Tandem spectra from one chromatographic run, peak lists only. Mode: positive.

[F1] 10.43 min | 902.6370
117.092[6] 175.137[6] 226.956[16] 362.932[6] 389.256[5]
430.918[5] 447.295[8] 505.345[7] 563.389[6] 621.430[8]
679.470[7] 737.510[7] 853.592[5] 873.610[11] 874.120[5]
902.637[999]

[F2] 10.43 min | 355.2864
80.949[109] 90.978[119] 158.965[117] 218.922[44] 226.952[57]
355.288[999]

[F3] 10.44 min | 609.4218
389.257[5] 609.422[999]

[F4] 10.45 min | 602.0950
117.092[302] 226.952[357] 315.162[322] 343.226[337] 351.232[342]
380.251[519] 389.257[561] 409.272[689] 438.295[725] 447.299[725]
467.317[550] 467.814[308] 496.335[457] 505.339[385] 599.408[686]
599.742[999] 600.077[546] 600.410[327]

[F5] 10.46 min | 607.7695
129.989[493] 226.957[350] 313.202[399] 331.214[477] 371.247[355]
380.252[480] 389.255[708] 409.273[600] 429.288[315] 438.293[587]
438.795[344] 447.299[999] 467.316[476] 505.342[975] 525.360[307]
563.384[860] 604.529[309] 605.429[328]

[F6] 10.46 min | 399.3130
90.978[40] 129.990[93] 158.966[41] 396.461[147] 397.468[81]
399.313[999]

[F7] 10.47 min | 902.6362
99.082[5] 226.955[7] 447.299[7] 505.342[6] 563.386[6]
621.424[6] 679.474[6] 902.637[999]

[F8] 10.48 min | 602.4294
117.092[515] 331.215[310] 343.228[362] 380.251[703] 380.756[365]
389.255[744] 409.273[824] 438.292[908] 438.798[336] 447.298[773]
467.316[517] 467.812[307] 496.338[477] 505.343[586] 525.356[314]
599.404[886] 599.743[999] 600.078[549]

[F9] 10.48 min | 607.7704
117.093[460] 158.967[238] 186.125[318] 265.966[270] 331.215[283]
371.243[253] 380.250[351] 389.257[693] 409.273[412] 438.297[429]
438.798[299] 447.298[999] 467.318[309] 467.817[323] 496.337[275]
505.340[612] 563.384[639]

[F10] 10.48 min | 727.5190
158.966[8] 173.156[6] 226.954[14] 698.494[7] 724.252[7]
724.512[10] 724.586[10] 725.529[5] 725.593[6] 727.520[999]

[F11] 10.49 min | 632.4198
158.966[109] 226.955[256] 608.750[71] 609.090[52] 609.422[968]
609.756[999] 610.092[572] 610.424[259] 610.760[73]

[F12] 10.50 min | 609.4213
608.749[47] 609.083[49] 609.421[961] 609.755[999]

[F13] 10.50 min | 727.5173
115.112[5] 173.156[7] 226.954[5] 727.518[999]

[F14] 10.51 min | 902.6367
226.954[5] 447.297[6] 563.386[6] 621.425[6] 679.468[6]
737.512[6] 795.553[5] 902.637[999]

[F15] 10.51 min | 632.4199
158.966[78] 226.954[188] 317.176[39] 609.088[39] 609.421[999]
609.755[964] 610.090[592] 610.425[235] 610.759[81] 629.103[48]
629.437[36] 629.480[35]

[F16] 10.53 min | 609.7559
608.750[34] 609.084[35] 609.264[7] 609.421[948] 609.614[6]
609.756[999] 610.090[594]

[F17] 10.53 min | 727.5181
173.156[6] 727.519[999]

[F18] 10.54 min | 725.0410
115.113[448] 117.094[132] 158.964[190] 173.156[999] 185.137[210]
214.158[146] 216.924[316] 226.957[421] 231.197[237] 721.507[266]
721.574[131] 722.161[135] 723.010[132] 723.527[201]

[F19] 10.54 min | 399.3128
129.990[105] 396.461[118] 397.299[25] 397.465[81] 399.314[999]

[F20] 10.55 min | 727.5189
173.156[6] 727.519[999]

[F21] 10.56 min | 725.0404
115.113[679] 173.156[999] 185.136[286] 214.159[321] 226.956[275]
231.199[347] 429.289[185] 721.488[228] 721.564[193] 722.489[173]

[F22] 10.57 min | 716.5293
101.098[102] 115.114[447] 117.092[187] 173.156[733] 226.953[418]
231.197[264] 243.944[125] 311.222[140] 369.266[108] 371.246[132]
398.877[145] 429.285[149] 487.327[94] 713.000[362] 713.499[315]
713.564[999] 714.477[113] 714.565[594]

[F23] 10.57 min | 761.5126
216.924[40] 226.956[118] 727.519[999] 728.022[835] 728.521[463]
729.024[131] 729.522[41] 758.593[34]

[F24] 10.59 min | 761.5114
216.926[53] 226.954[107] 727.518[999] 728.020[934] 728.521[463]
729.024[146] 729.528[33]

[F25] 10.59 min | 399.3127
129.989[95] 396.465[144] 397.463[101] 399.313[999]

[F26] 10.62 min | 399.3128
129.988[157] 396.462[158] 397.299[32] 397.463[65] 399.313[999]

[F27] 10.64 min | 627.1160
90.977[256] 158.966[695] 216.925[619] 218.921[202] 226.955[999]
317.176[469] 351.229[178] 389.255[250] 409.268[266] 438.291[211]
447.296[343] 467.320[176] 563.378[209] 609.423[339] 609.757[312]
621.424[289] 624.044[275] 625.507[702]

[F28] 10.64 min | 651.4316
158.966[38] 226.954[102] 243.945[37] 337.110[174] 338.110[51]
628.096[160] 628.434[149] 628.768[915] 629.104[999] 629.438[537]
629.772[193] 630.106[78] 648.460[38]

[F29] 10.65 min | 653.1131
158.965[34] 226.953[92] 337.109[155] 338.111[40] 609.421[31]
628.093[161] 628.430[140] 628.769[999] 629.103[978] 629.437[518]
629.770[183] 630.105[63] 653.110[251]

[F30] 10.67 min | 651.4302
158.966[33] 226.956[54] 337.109[107] 628.098[113] 628.432[130]
628.769[990] 629.103[999] 629.438[628] 629.774[194] 630.108[77]

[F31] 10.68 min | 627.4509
117.093[350] 158.966[505] 216.925[430] 226.954[999] 313.201[285]
317.178[989] 380.252[292] 389.254[561] 409.271[270] 438.294[364]
447.297[683] 467.314[276] 496.339[292] 505.341[651] 563.381[314]
621.423[611] 622.433[326] 625.508[838]

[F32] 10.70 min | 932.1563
226.953[13] 505.340[9] 563.383[6] 621.428[8] 679.463[8]
737.509[10] 795.554[7] 902.631[6] 930.649[59] 932.158[999]

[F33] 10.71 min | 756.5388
90.976[7] 158.966[11] 173.155[7] 216.927[22] 218.917[9]
226.954[43] 265.967[11] 352.902[10] 420.887[6] 629.099[6]
727.516[30] 728.016[15] 728.514[5] 753.520[10] 754.542[8]
756.540[999]

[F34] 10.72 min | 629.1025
628.095[57] 628.430[59] 628.768[965] 628.954[6] 629.102[999]
629.436[612]

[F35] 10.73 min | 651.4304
337.109[40] 628.098[38] 628.432[49] 628.769[926] 629.103[999]
629.438[594] 629.773[250] 630.105[68]

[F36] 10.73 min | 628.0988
117.091[36] 216.926[33] 226.954[77] 380.252[53] 389.256[81]
409.271[58] 438.294[40] 447.299[102] 467.315[54] 496.336[40]
505.340[72] 525.358[32] 563.381[61] 621.424[100] 622.428[33]
625.510[44] 628.096[999]

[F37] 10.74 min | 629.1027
628.095[31] 628.430[34] 628.768[921] 629.102[999] 629.437[605]

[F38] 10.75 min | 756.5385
173.157[9] 226.952[9] 756.539[999]

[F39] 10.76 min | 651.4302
337.108[38] 628.768[885] 629.103[999] 629.438[555] 629.772[215]
630.107[86] 648.455[45]

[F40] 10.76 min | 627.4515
117.092[296] 158.965[319] 216.927[297] 226.954[677] 331.215[345]
380.250[412] 389.255[732] 409.272[444] 409.775[358] 438.296[691]
447.296[999] 467.310[561] 467.815[300] 496.333[464] 505.340[751]
563.384[669] 621.422[794] 625.508[422]

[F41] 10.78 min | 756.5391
173.155[9] 226.954[7] 756.539[999]

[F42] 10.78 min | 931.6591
175.135[6] 186.126[5] 226.953[8] 505.338[6] 563.383[8]
679.471[5] 795.558[7] 931.657[999]

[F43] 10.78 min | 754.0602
115.113[643] 117.092[230] 173.155[970] 185.135[374] 214.158[229]
216.923[446] 226.952[659] 231.198[412] 387.280[195] 429.288[195]
628.771[219] 748.736[201] 750.928[274] 751.521[999] 752.526[509]

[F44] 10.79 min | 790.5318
158.967[36] 226.954[117] 756.539[999] 757.039[798] 757.544[476]
758.043[210]

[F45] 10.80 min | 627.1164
117.092[501] 216.925[742] 226.954[999] 331.212[355] 380.249[438]
389.255[756] 409.272[712] 438.292[754] 438.794[370] 447.299[777]
467.315[461] 467.816[345] 496.338[346] 505.340[781] 525.352[393]
563.384[679] 621.423[894] 622.432[326]

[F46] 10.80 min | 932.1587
117.093[6] 226.956[11] 621.425[6] 679.467[8] 737.512[6]
930.657[11] 932.158[999]

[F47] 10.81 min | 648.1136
226.955[34] 337.108[43] 628.768[999] 629.102[971] 629.437[537]
629.771[162] 630.108[55] 648.114[768]

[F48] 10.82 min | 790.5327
226.953[88] 756.539[999] 757.039[898] 757.541[460] 758.045[163]
758.550[33]

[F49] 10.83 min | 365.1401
90.978[999] 105.036[45] 158.966[747] 226.953[264] 365.139[776]

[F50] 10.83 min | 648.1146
337.109[40] 628.768[617] 629.103[572] 629.436[303] 629.771[94]
630.106[26] 648.115[999]

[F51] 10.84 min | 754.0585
115.115[666] 158.965[233] 173.156[822] 185.138[253] 216.923[432]
226.953[535] 231.200[203] 751.525[999] 752.516[408]

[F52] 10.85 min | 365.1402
90.978[999] 105.033[45] 129.988[33] 158.966[636] 163.078[32]
226.953[240] 243.100[46] 365.141[680]

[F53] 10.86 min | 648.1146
226.955[10] 337.109[22] 409.272[5] 447.297[6] 628.769[157]
629.101[156] 629.437[85] 629.775[23] 648.115[999]

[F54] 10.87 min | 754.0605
115.113[491] 117.092[197] 173.156[999] 185.138[246] 214.157[283]
216.926[352] 218.921[317] 226.953[891] 231.199[398] 352.903[194]
369.262[214] 750.522[217] 751.529[987] 751.683[212] 752.532[453]

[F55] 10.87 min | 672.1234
129.989[46] 226.953[84] 265.965[95] 385.238[37] 628.768[222]
629.098[152] 629.437[74] 647.443[278] 647.780[268] 648.117[999]
648.450[887] 648.785[626] 649.120[254] 649.451[88] 669.513[39]
672.122[442]

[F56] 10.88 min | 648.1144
337.108[12] 628.770[57] 629.103[53] 629.438[27] 629.769[10]
648.115[999]

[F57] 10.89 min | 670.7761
158.967[34] 226.954[70] 265.966[58] 628.764[43] 629.103[50]
647.442[196] 647.779[193] 648.116[964] 648.450[999] 648.786[587]
649.118[188] 649.456[88]

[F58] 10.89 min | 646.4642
226.956[194] 337.105[196] 351.230[215] 380.248[182] 389.255[326]
409.275[330] 409.775[239] 438.291[415] 447.293[444] 467.313[354]
505.340[300] 525.360[226] 563.379[245] 621.420[305] 622.433[199]
628.769[999] 629.104[645] 629.447[215]

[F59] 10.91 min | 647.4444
117.091[16] 226.953[17] 337.107[23] 351.231[19] 380.248[20]
389.254[31] 409.272[26] 438.294[19] 447.298[25] 467.316[21]
505.345[17] 563.382[18] 621.421[21] 628.767[91] 629.103[76]
629.439[31] 629.773[14] 647.443[999]

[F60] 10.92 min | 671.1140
226.954[45] 647.442[118] 647.778[118] 648.115[999] 648.450[997]
648.785[639] 649.120[301] 649.452[114]

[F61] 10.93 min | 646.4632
117.092[400] 313.206[396] 317.174[460] 371.246[378] 380.247[686]
389.254[946] 409.269[659] 409.770[375] 438.294[681] 447.296[999]
467.312[423] 496.334[568] 505.339[577] 563.384[688] 621.424[802]
628.766[580] 629.100[413] 643.485[378]

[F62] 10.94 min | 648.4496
628.767[6] 648.449[999]

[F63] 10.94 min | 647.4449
175.136[17] 337.110[33] 380.247[17] 389.255[34] 409.273[25]
438.292[41] 447.298[42] 467.312[25] 496.334[20] 505.338[38]
563.381[33] 621.422[45] 628.767[31] 629.099[37] 629.435[21]
647.443[999]

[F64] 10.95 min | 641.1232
117.093[176] 380.249[246] 380.749[164] 389.255[228] 409.269[348]
409.774[151] 438.293[364] 438.795[164] 447.298[302] 467.313[335]
496.337[199] 505.340[129] 525.354[129] 638.099[999] 638.434[844]
638.769[698] 638.955[127] 639.102[216]

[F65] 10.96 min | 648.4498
647.443[53] 647.778[56] 648.115[903] 648.450[999] 648.784[627]

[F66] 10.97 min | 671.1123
647.445[41] 647.774[35] 648.116[897] 648.451[999] 648.784[608]
649.118[262] 649.453[106]

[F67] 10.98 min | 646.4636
117.091[504] 175.134[387] 351.230[380] 380.250[596] 389.255[818]
409.272[568] 409.769[392] 438.293[848] 438.794[387] 447.296[999]
467.315[458] 496.335[356] 505.340[898] 506.342[311] 525.357[487]
563.381[647] 621.429[799] 643.504[381]

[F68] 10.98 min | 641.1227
117.092[324] 351.231[276] 371.246[314] 380.251[588] 389.255[419]
409.271[670] 409.772[373] 438.292[752] 438.796[283] 447.297[586]
467.315[498] 467.813[336] 496.335[459] 496.839[271] 505.339[348]
638.098[923] 638.438[999] 638.769[734]

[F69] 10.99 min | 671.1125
647.779[33] 648.116[908] 648.450[999] 648.784[656] 649.120[271]
649.452[103]

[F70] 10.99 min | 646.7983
117.093[424] 313.205[336] 331.214[360] 337.107[314] 380.249[444]
389.253[730] 409.271[709] 409.774[338] 438.294[592] 438.795[316]
447.298[999] 467.314[507] 496.334[456] 505.338[666] 525.354[392]
554.382[333] 563.381[680] 621.421[795]

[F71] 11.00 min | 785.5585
158.967[6] 173.156[8] 226.954[21] 648.116[8] 648.453[5]
782.538[8] 785.559[999]

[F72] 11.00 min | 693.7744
158.966[55] 216.925[131] 218.924[40] 226.954[213] 352.901[34]
648.116[773] 648.449[999] 648.784[541] 649.117[264] 649.451[97]
690.796[53] 691.129[42] 691.471[282] 691.808[273] 692.137[177]

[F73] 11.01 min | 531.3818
90.976[245] 120.985[169] 129.989[201] 135.006[226] 158.965[999]
226.954[589] 529.380[218]

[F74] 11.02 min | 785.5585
173.155[8] 226.953[12] 243.946[5] 648.451[7] 785.560[999]

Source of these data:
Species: Homo sapiens
Acquired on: impact
Sample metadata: method: C18 reverse phase, positive ESI, Bruker Maxis Impact; extract: methanol-water (1:1); clinical group: healthy; material: feces
Dataset: SEED Grants - - Fecal
Keywords: GNPS, SEED Grants, Metabolomics, Fecal
Accession: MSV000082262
